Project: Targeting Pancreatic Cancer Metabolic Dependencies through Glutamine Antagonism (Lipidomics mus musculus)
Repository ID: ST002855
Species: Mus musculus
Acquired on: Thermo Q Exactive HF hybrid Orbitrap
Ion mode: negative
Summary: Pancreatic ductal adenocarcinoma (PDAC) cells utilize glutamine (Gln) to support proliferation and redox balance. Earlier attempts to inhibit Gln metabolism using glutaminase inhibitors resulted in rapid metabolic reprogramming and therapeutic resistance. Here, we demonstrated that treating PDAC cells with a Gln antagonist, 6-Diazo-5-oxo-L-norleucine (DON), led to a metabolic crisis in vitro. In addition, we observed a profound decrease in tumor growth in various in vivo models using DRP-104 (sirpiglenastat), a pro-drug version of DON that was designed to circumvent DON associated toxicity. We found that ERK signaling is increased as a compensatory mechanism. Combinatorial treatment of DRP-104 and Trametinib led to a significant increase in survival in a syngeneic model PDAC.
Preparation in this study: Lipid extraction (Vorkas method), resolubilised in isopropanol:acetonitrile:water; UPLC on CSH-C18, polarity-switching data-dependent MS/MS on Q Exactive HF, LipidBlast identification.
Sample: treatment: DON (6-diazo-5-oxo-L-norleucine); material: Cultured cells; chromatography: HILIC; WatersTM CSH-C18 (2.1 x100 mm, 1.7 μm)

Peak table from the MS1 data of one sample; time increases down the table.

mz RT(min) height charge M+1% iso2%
454.2301 19.49 1.3e4 - - -
452.2143 19.49 1.3e4 - - -
395.2653 19.49 1.1e4 - - -
465.2349 19.49 1.1e4 - - -
397.2447 19.49 1.0e4 - - -
352.1981 19.49 1.0e4 - - -
383.2292 19.49 9.2e3 - - -
469.2297 19.49 9.2e3 - - -
398.1672 19.49 8.6e3 - - -
380.1568 19.49 8.4e3 - - -
398.2036 19.49 8.1e3 - - -
412.2191 19.49 7.7e3 - - -
375.0626 19.49 7.6e3 - - -
451.2919 19.49 7.4e3 - - -
409.2190 19.49 7.4e3 - - -
443.2507 19.49 7.3e3 - - -
399.2247 19.49 6.8e3 - - -
363.2030 19.51 2.9e4 - - -
363.2393 19.51 2.9e4 - - -
361.1873 19.51 2.9e4 - - -
361.2237 19.51 2.8e4 - - -
360.2032 19.51 2.7e4 - - -
393.2136 19.51 2.6e4 - - -
377.2185 19.51 2.6e4 - - -
351.2392 19.51 2.5e4 - - -
351.1665 19.51 2.5e4 - - -
361.1508 19.51 2.5e4 - - -
379.1978 19.51 2.4e4 - - -
365.2183 19.51 2.4e4 - - -
365.1819 19.51 2.4e4 - - -
362.2189 19.51 2.4e4 - - -
379.2342 19.51 2.4e4 - - -
351.2028 19.51 2.4e4 - - -
391.1979 19.51 2.4e4 - - -
390.2139 19.51 2.3e4 - - -
362.1826 19.51 2.3e4 - - -
359.1716 19.51 2.3e4 - - -
359.2081 19.51 2.3e4 - - -
377.1822 19.51 2.3e4 - - -
363.1666 19.51 2.3e4 - - -
376.1981 19.51 2.2e4 - - -
378.2138 19.51 2.2e4 - - -
405.2134 19.51 2.1e4 - - -
374.2188 19.51 2.1e4 - - -
393.2499 19.51 2.1e4 - - -
364.2345 19.51 2.1e4 - - -
406.2450 19.51 2.0e4 - - -
391.2342 19.51 2.0e4 - - -
381.2498 19.51 1.9e4 - - -
392.2296 19.51 1.9e4 - - -
377.2548 19.51 1.9e4 - - -
367.2340 19.51 1.9e4 - - -
389.2187 19.51 1.9e4 - - -
364.1981 19.51 1.8e4 - - -
360.1669 19.51 1.8e4 - - -
409.2448 19.51 1.8e4 - - -
407.2292 19.51 1.8e4 - - -
389.1822 19.51 1.8e4 - - -
375.1665 19.51 1.8e4 - - -
405.2499 19.51 1.7e4 - - -
392.1932 19.51 1.7e4 - - -
375.2392 19.51 1.7e4 - - -
373.1872 19.51 1.7e4 - - -
395.2290 19.51 1.7e4 - - -
404.1931 19.51 1.7e4 - - -
367.1977 19.51 1.7e4 - - -
407.2653 19.51 1.7e4 - - -
409.2085 19.51 1.7e4 - - -
407.1929 19.51 1.7e4 - - -
436.2192 19.51 1.6e4 - - -
437.2398 19.51 1.6e4 - - -
379.1615 19.51 1.6e4 - - -
353.1821 19.51 1.6e4 - - -
390.2502 19.51 1.6e4 - - -
393.1773 19.51 1.6e4 - - -
395.1927 19.51 1.6e4 - - -
360.2395 19.51 1.6e4 - - -
378.1774 19.51 1.6e4 - - -
376.1618 19.51 1.6e4 - - -
448.2196 19.51 1.6e4 - - -
402.2138 19.51 1.5e4 - - -
408.1879 19.51 1.5e4 - - -
419.2292 19.51 1.5e4 - - -
438.2349 19.51 1.5e4 - - -
403.1978 19.51 1.5e4 1 40 -
421.2448 19.51 1.5e4 - - -
434.2399 19.51 1.5e4 - - -
420.2245 19.51 1.5e4 - - -
464.2504 19.51 1.5e4 - - -
424.2194 19.51 1.5e4 - - -
423.2244 19.51 1.5e4 - - -
381.1773 19.51 1.4e4 - - -
377.2295 19.51 1.4e4 - - -
408.2243 19.51 1.4e4 - - -
422.2038 19.51 1.4e4 - - -
420.2608 19.51 1.4e4 - - -
405.1770 19.51 1.4e4 - - -
448.2557 19.51 1.4e4 - - -
366.2135 19.51 1.4e4 - - -
380.2292 19.51 1.4e4 - - -
423.2605 19.51 1.4e4 - - -
421.2086 19.51 1.4e4 - - -
389.1933 19.51 1.4e4 - - -
462.2351 19.51 1.4e4 - - -
357.1560 19.51 1.4e4 - - -
418.2090 19.51 1.4e4 - - -
420.1883 19.51 1.4e4 - - -
435.2605 19.51 1.4e4 - - -
410.2036 19.51 1.4e4 - - -
390.1776 19.51 1.4e4 - - -
451.2555 19.51 1.4e4 - - -
450.1985 19.51 1.3e4 - - -
411.2242 19.51 1.3e4 - - -
391.1615 19.51 1.3e4 - - -
417.2138 19.51 1.3e4 - - -
394.2448 19.51 1.3e4 - - -
462.2714 19.51 1.3e4 - - -
468.2454 19.51 1.3e4 - - -
380.1930 19.51 1.3e4 - - -
419.2041 19.51 1.3e4 - - -
373.2346 19.51 1.3e4 - - -
449.2401 19.51 1.3e4 1 45 -
373.1509 19.51 1.3e4 - - -
379.2705 19.51 1.3e4 - - -
367.1613 19.51 1.3e4 - - -
403.2343 19.51 1.3e4 - - -
394.2085 19.51 1.3e4 - - -
431.2401 19.51 1.3e4 - - -
478.2661 19.51 1.3e4 - - -
439.2192 19.51 1.3e4 - - -
480.2455 19.51 1.3e4 - - -
440.2142 19.51 1.3e4 - - -
406.1722 19.51 1.3e4 - - -
482.2613 19.51 1.3e4 - - -
372.1668 19.51 1.3e4 - - -
476.2140 19.51 1.3e4 - - -
356.1718 19.51 1.2e4 - - -
359.1352 19.51 1.2e4 - - -
419.2657 19.51 1.2e4 - - -
363.2138 19.51 1.2e4 - - -
419.1929 19.51 1.2e4 - - -
391.2706 19.51 1.2e4 - - -
438.1985 19.51 1.2e4 - - -
372.2394 19.51 1.2e4 - - -
378.2500 19.51 1.2e4 - - -
434.2036 19.51 1.2e4 - - -
430.2088 19.51 1.2e4 - - -
450.2713 19.51 1.2e4 - - -
449.2506 19.51 1.2e4 - - -
435.2243 19.51 1.2e4 - - -
364.1618 19.51 1.2e4 - - -
441.2349 19.51 1.2e4 - - -
408.2606 19.51 1.2e4 - - -
451.2194 19.51 1.2e4 - - -
508.2767 19.51 1.2e4 - - -
424.2557 19.51 1.2e4 - - -
465.2709 19.51 1.2e4 - - -
426.1986 19.51 1.1e4 - - -
464.2868 19.51 1.1e4 - - -
484.2405 19.51 1.1e4 - - -
436.2555 19.51 1.1e4 - - -
394.1721 19.51 1.1e4 - - -
451.2299 19.51 1.1e4 - - -
393.1880 19.51 1.1e4 - - -
437.2760 19.51 1.1e4 - - -
464.2141 19.51 1.1e4 - - -
405.2609 19.51 1.1e4 - - -
352.2345 19.51 1.1e4 - - -
437.2035 19.51 1.1e4 - - -
362.2553 19.51 1.1e4 - - -
453.2713 19.51 1.1e4 - - -
466.2298 19.51 1.1e4 - - -
492.2456 19.51 1.1e4 - - -
466.2660 19.51 1.1e4 - - -
401.1823 19.51 1.1e4 - - -
366.1773 19.51 1.1e4 - - -
417.2246 19.51 1.1e4 - - -
402.1775 19.51 1.1e4 - - -
392.2659 19.51 1.1e4 - - -
423.1880 19.51 1.1e4 - - -
387.1667 19.51 1.1e4 - - -
421.2813 19.51 1.1e4 - - -
361.2600 19.51 1.1e4 - - -
377.1931 19.51 1.1e4 - - -
427.2191 19.51 1.1e4 - - -
425.2401 19.51 1.1e4 - - -
424.1830 19.51 1.1e4 - - -
447.2609 19.51 1.1e4 - - -
467.2504 19.51 1.1e4 - - -
371.1717 19.51 1.1e4 - - -
456.2456 19.51 1.1e4 - - -
447.2249 19.51 1.1e4 - - -
447.2351 19.51 1.1e4 - - -
359.2443 19.51 1.1e4 - - -
405.1882 19.51 1.1e4 - - -
409.2810 19.51 1.0e4 - - -
410.2398 19.51 1.0e4 - - -
454.1938 19.51 1.0e4 - - -
436.1829 19.51 1.0e4 - - -
482.2248 19.51 1.0e4 - - -
478.2297 19.51 1.0e4 - - -
449.2035 19.51 1.0e4 - - -
455.2508 19.51 1.0e4 - - -
479.2504 19.51 1.0e4 - - -
498.2562 19.51 1.0e4 - - -
396.1879 19.51 1.0e4 - - -
476.2505 19.51 1.0e4 - - -
350.2188 19.51 1.0e4 - - -
437.2142 19.51 1.0e4 - - -
421.2195 19.51 1.0e4 - - -
470.2247 19.51 1.0e4 - - -
362.1461 19.51 1.0e4 - - -
496.2407 19.51 1.0e4 - - -
425.2035 19.51 1.0e4 - - -
451.1937 19.51 1.0e4 - - -
433.2087 19.51 1.0e4 - - -
371.2081 19.51 1.0e4 - - -
416.2659 19.51 1.0e4 - - -
508.2402 19.51 9.9e3 - - -
467.2250 19.51 9.8e3 - - -
426.2350 19.51 9.8e3 - - -
497.2615 19.51 9.8e3 - - -
384.2396 19.51 9.7e3 - - -
462.1998 19.51 9.7e3 - - -
474.2711 19.51 9.6e3 - - -
383.1930 19.51 9.6e3 - - -
396.2240 19.51 9.6e3 - - -
428.2142 19.51 9.6e3 - - -
446.2040 19.51 9.6e3 - - -
429.2353 19.51 9.5e3 - - -
363.1772 19.51 9.5e3 - - -
453.2351 19.51 9.4e3 - - -
423.1985 19.51 9.4e3 - - -
357.2287 19.51 9.3e3 - - -
479.2614 19.51 9.3e3 - - -
421.2558 19.51 9.3e3 - - -
418.2814 19.51 9.3e3 - - -
407.2037 19.51 9.2e3 - - -
480.2819 19.51 9.1e3 - - -
393.2244 19.51 9.1e3 - - -
369.1771 19.51 9.1e3 - - -
391.2088 19.51 9.1e3 - - -
435.1988 19.51 9.1e3 - - -
463.2666 19.51 9.0e3 - - -
463.2556 19.51 9.0e3 - - -
457.2299 19.51 9.0e3 - - -
422.2765 19.51 9.0e3 - - -
375.2502 19.51 9.0e3 - - -
468.2816 19.51 8.9e3 - - -
442.2299 19.51 8.9e3 - - -
507.2562 19.51 8.8e3 - - -
461.2400 19.51 8.8e3 - - -
512.2716 19.51 8.8e3 - - -
494.2975 19.51 8.8e3 - - -
467.2866 19.51 8.8e3 - - -
506.2972 19.51 8.8e3 - - -
491.2504 19.51 8.7e3 - - -
490.2663 19.51 8.7e3 - - -
485.2614 19.51 8.7e3 - - -
437.2503 19.51 8.6e3 - - -
510.2559 19.51 8.6e3 - - -
451.2664 19.51 8.6e3 - - -
417.1886 19.51 8.6e3 - - -
438.2711 19.51 8.6e3 - - -
495.2818 19.51 8.6e3 - - -
431.2294 19.51 8.5e3 - - -
483.2455 19.51 8.4e3 - - -
470.2609 19.51 8.4e3 - - -
507.2926 19.51 8.3e3 - - -
369.2135 19.51 8.2e3 - - -
414.2140 19.51 8.2e3 - - -
456.2090 19.51 8.2e3 - - -
413.2038 19.51 8.2e3 - - -
473.2508 19.51 8.1e3 - - -
431.2038 19.51 8.1e3 - - -
423.2346 19.51 8.1e3 - - -
382.2087 19.51 8.1e3 - - -
379.2083 19.51 8.0e3 - - -
468.2091 19.51 7.9e3 - - -
415.2344 19.51 7.9e3 - - -
428.2657 19.51 7.8e3 - - -
471.2458 19.51 7.7e3 - - -
479.2866 19.51 7.7e3 - - -
477.2350 19.51 7.7e3 - - -
440.2503 19.51 7.6e3 - - -
488.2870 19.51 7.5e3 - - -
493.2771 19.51 7.5e3 - - -
366.2499 19.51 7.4e3 - - -
522.2924 19.51 7.2e3 - - -
453.2459 19.51 7.2e3 - - -
379.2450 19.51 7.1e3 - - -
356.2446 19.51 7.0e3 - - -
448.2919 19.51 6.9e3 - - -
449.2870 19.51 6.7e3 - - -
513.2926 19.51 6.6e3 - - -
375.2029 19.53 2.5e4 - - -
358.1876 19.53 2.2e4 - - -
358.2239 19.53 2.2e4 - - -
388.1983 19.53 2.1e4 - - -
374.1824 19.53 2.0e4 - - -
406.2087 19.53 1.9e4 - - -
404.2294 19.53 1.9e4 - - -
372.2032 19.53 1.9e4 - - -
376.2344 19.53 1.9e4 - - -
388.2346 19.53 1.8e4 - - -
357.1924 19.53 1.8e4 - - -
375.2138 19.53 1.8e4 - - -
373.2236 19.53 1.8e4 - - -
418.2452 19.53 1.7e4 - - -
387.2031 19.53 1.7e4 - - -
403.2453 19.53 1.7e4 - - -
422.2400 19.53 1.7e4 - - -
358.1512 19.53 1.6e4 - - -
450.2350 19.53 1.6e4 - - -
404.2657 19.53 1.6e4 - - -
416.2296 19.53 1.5e4 - - -
386.2189 19.53 1.5e4 - - -
389.2550 19.53 1.5e4 - - -
494.2612 19.53 1.5e4 - - -
402.2501 19.53 1.5e4 - - -
432.2607 19.53 1.4e4 - - -
375.1775 19.53 1.4e4 - - -
400.2344 19.53 1.4e4 - - -
387.2141 19.53 1.4e4 - - -
433.2450 19.53 1.4e4 - - -
405.2245 19.53 1.3e4 - - -
361.1983 19.53 1.3e4 - - -
370.1873 19.53 1.3e4 - - -
446.2403 19.53 1.3e4 - - -
403.2088 19.53 1.3e4 - - -
432.2245 19.53 1.3e4 - - -
434.2764 19.53 1.3e4 - - -
361.2347 19.53 1.3e4 - - -
415.2455 19.53 1.3e4 - - -
389.2297 19.53 1.2e4 - - -
359.1827 19.53 1.2e4 - - -
354.1926 19.53 1.2e4 - - -
370.2237 19.53 1.2e4 - - -
386.1827 19.53 1.2e4 - - -
387.2394 19.53 1.2e4 - - -
430.2451 19.53 1.2e4 - - -
463.2304 19.53 1.2e4 - - -
417.2501 19.53 1.2e4 - - -
401.2297 19.53 1.2e4 - - -
446.2763 19.53 1.2e4 - - -
373.1982 19.53 1.2e4 - - -
419.2403 19.53 1.2e4 - - -
387.1777 19.53 1.1e4 - - -
416.1933 19.53 1.1e4 - - -
374.2551 19.53 1.1e4 - - -
477.2458 19.53 1.1e4 - - -
465.2457 19.53 1.1e4 - - -
461.2508 19.53 1.1e4 - - -
433.2558 19.53 1.1e4 - - -
492.2818 19.53 1.1e4 - - -
371.1825 19.53 1.1e4 - - -
399.2140 19.53 1.1e4 - - -
460.2561 19.53 1.1e4 - - -
454.2661 19.53 1.1e4 - - -
397.2085 19.53 1.1e4 - - -
469.2660 19.53 1.1e4 - - -
449.2763 19.53 1.1e4 - - -
439.2555 19.53 1.1e4 - - -
475.2301 19.53 1.1e4 - - -
493.2660 19.53 1.1e4 - - -
387.2504 19.53 1.1e4 - - -
391.2454 19.53 1.1e4 - - -
401.1933 19.53 1.0e4 - - -
435.2713 19.53 1.0e4 - - -
483.2818 19.53 1.0e4 - - -
433.2196 19.53 1.0e4 - - -
477.2711 19.53 1.0e4 - - -
385.2239 19.53 1.0e4 - - -
386.2552 19.53 1.0e4 - - -
506.2609 19.53 1.0e4 - - -
357.1670 19.53 9.9e3 - - -
443.2766 19.53 9.9e3 - - -
368.2081 19.53 9.8e3 - - -
385.1984 19.53 9.7e3 - - -
461.2147 19.53 9.7e3 - - -
491.2615 19.53 9.5e3 - - -
476.2869 19.53 9.5e3 - - -
435.2349 19.53 9.5e3 - - -
522.2560 19.53 9.5e3 - - -
459.2353 19.53 9.4e3 - - -
415.2091 19.53 9.4e3 - - -
460.2921 19.53 9.3e3 - - -
481.2662 19.53 9.3e3 - - -
401.2187 19.53 9.2e3 - - -
431.2764 19.53 9.2e3 - - -
526.2873 19.53 9.1e3 - - -
355.1770 19.53 9.1e3 - - -
398.2189 19.53 9.0e3 - - -
429.2247 19.53 8.9e3 - - -
496.2770 19.53 8.8e3 - - -
526.2511 19.53 8.8e3 - - -
475.2664 19.53 8.8e3 - - -
505.2772 19.53 8.8e3 - - -
458.2511 19.53 8.8e3 - - -
453.2095 19.53 8.7e3 - - -
